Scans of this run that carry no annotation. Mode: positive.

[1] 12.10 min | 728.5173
above 60% of base peak: 685.435
25-60%: 686.445
5-25%: 146.988 184.076 687.451
below 5%: 137.059 155.061 195.099 201.008 237.111 523.471 666.480 669.425 685.655

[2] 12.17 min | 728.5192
above 60% of base peak: 685.437
25-60%: 686.445
5-25%: 146.984 184.075 237.105 523.481 669.450 687.447
below 5%: 138.069 150.145 249.124 333.185 369.188 545.461

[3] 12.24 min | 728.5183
above 60% of base peak: 685.439 686.435
25-60%: 184.076
5-25%: 86.103 146.986 147.989 223.091 270.974 275.017 367.182 369.231 523.479 545.444 687.435

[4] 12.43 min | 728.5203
above 60% of base peak: 685.438
25-60%: 146.984 184.074 686.446 687.450
5-25%: 86.103 137.071 164.994 209.123 449.316 524.457 545.450 668.511 669.446

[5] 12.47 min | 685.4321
above 60% of base peak: 685.433
5-25%: 155.119 197.114 253.140 616.566 683.427
below 5%: 137.064 181.089 192.120 195.095 321.196 481.282 615.490 617.566

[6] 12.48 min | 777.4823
above 60% of base peak: 641.511
25-60%: 642.511
5-25%: 158.966 181.084 184.071 234.095 266.185 270.977 295.157 309.184 345.271 377.283 575.501 597.497

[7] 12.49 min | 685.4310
above 60% of base peak: 685.439
5-25%: 177.112 237.104 616.564 617.565
below 5%: 132.979 135.004 221.109 291.153 357.091 412.202 413.214 536.369 599.521

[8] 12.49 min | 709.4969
above 60% of base peak: 641.515
25-60%: 184.074 642.514
5-25%: 125.006 138.062 195.102 411.168 427.074 551.331 552.335 607.391 647.435 663.451 695.438

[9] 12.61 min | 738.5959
above 60% of base peak: 670.610 671.611
5-25%: 121.067 123.044 135.013 195.103 223.095 234.121 251.128 257.075 607.427 645.519 668.598 672.633

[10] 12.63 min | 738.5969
above 60% of base peak: 670.612
25-60%: 671.614
5-25%: 672.610
below 5%: 123.042 137.062 195.096 351.131 366.182 367.173 369.188 393.250 478.219 486.179 670.506

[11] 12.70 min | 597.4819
above 60% of base peak: 597.486
5-25%: 84.086 121.069 126.029 143.053 177.088 209.076 223.093 265.268 282.101 295.154 307.154 595.342 595.373

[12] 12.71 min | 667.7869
above 60% of base peak: 597.481
25-60%: 175.139 193.087 505.326 598.501
5-25%: 123.045 186.129 249.071 251.127 363.169 380.214 395.206 597.427 599.324

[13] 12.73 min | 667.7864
above 60% of base peak: 597.490
25-60%: 598.500
5-25%: 117.097 175.138 200.134 215.145 218.122 249.141 251.130 307.158 371.239 409.762 447.291 561.373

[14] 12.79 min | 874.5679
above 60% of base peak: 226.953
5-25%: 146.985 158.968 357.158 381.195 621.490 670.607 804.539 805.556 806.540
below 5%: 132.108 177.114 184.980 195.094

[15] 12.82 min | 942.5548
above 60% of base peak: 226.952
5-25%: 115.083 123.045 131.013 158.965 213.040 213.110 294.934 369.227 403.285 571.468 804.550 805.550 806.574

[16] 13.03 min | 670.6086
above 60% of base peak: 670.608
5-25%: 113.066 123.048 177.094 178.095 195.102 196.071 197.080 226.957 255.129 283.265 311.160 319.171 443.061

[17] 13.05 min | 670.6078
above 60% of base peak: 670.610
5-25%: 135.008 159.044 181.084 197.080 198.084 223.098 269.083 283.265 311.296 312.300 350.205 667.649 668.581

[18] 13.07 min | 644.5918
above 60% of base peak: 644.594
5-25%: 158.966 165.057 181.055 197.081 237.104 237.147 238.112 262.259 264.266 265.127
below 5%: 137.061 307.214 331.137

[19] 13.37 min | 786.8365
above 60% of base peak: 184.074
5-25%: 174.959 185.080 200.957 226.951 310.927 378.914 446.898 514.883
below 5%: 146.982 158.972 163.021 404.899 726.538

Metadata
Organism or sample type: Mus musculus
Acquired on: maXis 4G
Sample: material: feces; treatment: PLT bile acid gavage; extract: methanol-water (7:3)
Dataset: Bile acids gavage experiment
